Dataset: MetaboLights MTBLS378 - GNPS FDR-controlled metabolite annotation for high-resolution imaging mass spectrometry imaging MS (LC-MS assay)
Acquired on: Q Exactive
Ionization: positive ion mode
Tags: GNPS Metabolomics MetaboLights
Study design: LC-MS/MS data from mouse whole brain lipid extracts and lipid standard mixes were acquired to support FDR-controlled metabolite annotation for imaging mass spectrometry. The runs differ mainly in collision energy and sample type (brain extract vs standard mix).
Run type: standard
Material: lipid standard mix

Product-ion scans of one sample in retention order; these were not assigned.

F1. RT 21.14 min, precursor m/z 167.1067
71.058, 476 | 71.062, 88 | 82.990, 1000 | 92.004, 45 | 149.024, 173

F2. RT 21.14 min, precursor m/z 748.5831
71.075, 270 | 71.080, 334 | 168.159, 49 | 246.004, 45 | 341.228, 56 | 419.069, 55 | 449.468, 56 | 484.227, 52 | 607.566, 820 | 723.593, 87 |
748.592, 1000

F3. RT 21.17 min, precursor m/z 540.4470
63.087, 27 | 219.988, 33 | 327.202, 221 | 523.413, 60 | 540.449, 1000

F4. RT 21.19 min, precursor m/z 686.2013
384.319, 43 | 411.347, 45 | 412.350, 58 | 431.087, 46 | 686.202, 1000

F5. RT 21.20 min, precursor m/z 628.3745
70.996, 365 | 146.885, 25 | 214.864, 30 | 338.322, 30 | 343.305, 28 | 371.105, 38 | 441.185, 31 | 628.374, 1000

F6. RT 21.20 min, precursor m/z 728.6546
59.053, 49 | 62.977, 54 | 214.770, 69 | 307.751, 70 | 315.236, 65 | 369.352, 76 | 514.964, 65 | 576.909, 82 | 639.004, 68 | 698.150, 78 |
723.492, 107 | 728.660, 1000

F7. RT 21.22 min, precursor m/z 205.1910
53.918, 47 | 57.071, 62 | 71.062, 112 | 71.066, 694 | 80.931, 47 | 87.045, 1000 | 100.076, 46 | 123.004, 43 | 149.024, 601 | 180.883, 58 |
205.192, 123

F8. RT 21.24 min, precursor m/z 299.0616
66.998, 19 | 102.009, 22 | 152.932, 23 | 281.051, 156 | 299.062, 1000

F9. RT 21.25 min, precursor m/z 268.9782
55.499, 55 | 68.573, 59 | 71.182, 144 | 71.186, 768 | 120.148, 60 | 162.727, 69 | 178.245, 72 | 194.664, 69 | 268.978, 1000

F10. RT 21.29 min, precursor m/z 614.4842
72.076, 126 | 72.079, 64 | 144.955, 29 | 145.077, 29 | 352.098, 36 | 355.961, 46 | 415.253, 168 | 533.396, 37 | 559.425, 41 | 614.484, 1000

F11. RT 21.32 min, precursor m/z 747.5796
58.953, 42 | 120.895, 51 | 153.804, 58 | 529.855, 61 | 547.899, 62 | 605.545, 82 | 607.567, 1000 | 723.512, 93

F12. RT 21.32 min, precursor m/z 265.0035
72.027, 41 | 241.988, 55 | 256.004, 605 | 265.004, 1000

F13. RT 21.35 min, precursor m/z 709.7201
95.021, 23 | 96.002, 23 | 464.029, 35 | 646.649, 1000 | 647.656, 178 | 663.450, 56 | 664.460, 472 | 664.660, 281 | 691.669, 255

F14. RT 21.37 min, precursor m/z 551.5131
61.087, 111 | 102.092, 129 | 152.805, 114 | 249.860, 131 | 264.942, 147 | 355.353, 148 | 414.011, 161 | 452.750, 161 | 477.423, 241 | 478.424, 1000 |
488.351, 576 | 495.268, 291 | 506.364, 906

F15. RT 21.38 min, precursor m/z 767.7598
104.107, 1000 | 131.907, 36 | 194.840, 36 | 326.702, 38 | 427.160, 41 | 452.794, 42 | 514.463, 47 | 646.650, 551 | 664.656, 196

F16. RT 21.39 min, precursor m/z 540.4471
70.995, 378 | 70.999, 183 | 182.818, 42 | 208.014, 41 | 327.201, 203 | 403.410, 43 | 540.449, 1000

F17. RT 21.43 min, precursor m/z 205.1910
57.071, 80 | 87.045, 1000 | 101.060, 62 | 149.024, 539 | 205.193, 255

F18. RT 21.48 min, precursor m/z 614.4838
64.959, 46 | 394.095, 48 | 415.257, 104 | 501.514, 54 | 614.482, 1000

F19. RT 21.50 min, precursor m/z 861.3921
135.855, 57 | 177.880, 60 | 237.247, 66 | 288.072, 69 | 370.118, 68 | 723.524, 113 | 745.483, 100 | 755.326, 98 | 825.420, 713 | 861.393, 1000

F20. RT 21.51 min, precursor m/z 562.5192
86.950, 67 | 239.991, 80 | 247.191, 79 | 355.679, 84 | 464.447, 283 | 544.413, 1000 | 562.519, 869

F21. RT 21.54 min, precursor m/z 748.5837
247.206, 60 | 566.357, 94 | 607.567, 890 | 610.832, 60 | 723.543, 95 | 730.709, 86 | 748.590, 1000

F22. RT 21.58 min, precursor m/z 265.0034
70.026, 43 | 71.996, 244 | 76.922, 43 | 85.989, 43 | 86.918, 43 | 174.176, 45 | 241.989, 56 | 256.004, 480 | 265.003, 1000

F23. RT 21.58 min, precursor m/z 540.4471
192.031, 47 | 211.220, 42 | 327.202, 239 | 433.383, 50 | 441.256, 52 | 520.429, 56 | 540.449, 1000

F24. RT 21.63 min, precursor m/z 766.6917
70.982, 156 | 70.986, 1000 | 100.100, 58 | 104.108, 458 | 131.104, 73 | 152.111, 61 | 158.087, 79 | 355.219, 71 | 642.563, 79 | 654.519, 82 |
766.690, 941

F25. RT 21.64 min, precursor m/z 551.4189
243.743, 163 | 270.754, 167 | 278.181, 168 | 388.154, 199 | 477.426, 210 | 478.425, 982 | 488.350, 1000 | 495.267, 348 | 506.356, 560

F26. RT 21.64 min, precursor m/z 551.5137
112.075, 129 | 237.260, 155 | 325.672, 157 | 339.724, 144 | 446.520, 160 | 478.423, 1000 | 488.351, 956 | 495.272, 506 | 506.364, 713

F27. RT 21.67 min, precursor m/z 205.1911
57.071, 63 | 66.900, 40 | 69.980, 43 | 87.045, 1000 | 149.023, 456 | 188.165, 50 | 205.192, 262

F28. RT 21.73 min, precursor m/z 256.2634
60.045, 90 | 71.070, 171 | 71.074, 1000 | 104.060, 79 | 122.146, 82 | 168.842, 73 | 239.150, 101 | 256.264, 561

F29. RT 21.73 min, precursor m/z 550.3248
71.052, 55 | 71.056, 123 | 134.933, 14 | 239.010, 14 | 239.096, 31 | 420.356, 86 | 421.359, 155 | 463.970, 15 | 476.419, 195 | 477.422, 655 |
523.930, 20 | 533.191, 49 | 533.483, 30 | 550.325, 1000

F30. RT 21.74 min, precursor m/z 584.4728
332.964, 86 | 371.227, 119 | 400.933, 65 | 473.942, 73 | 584.480, 1000
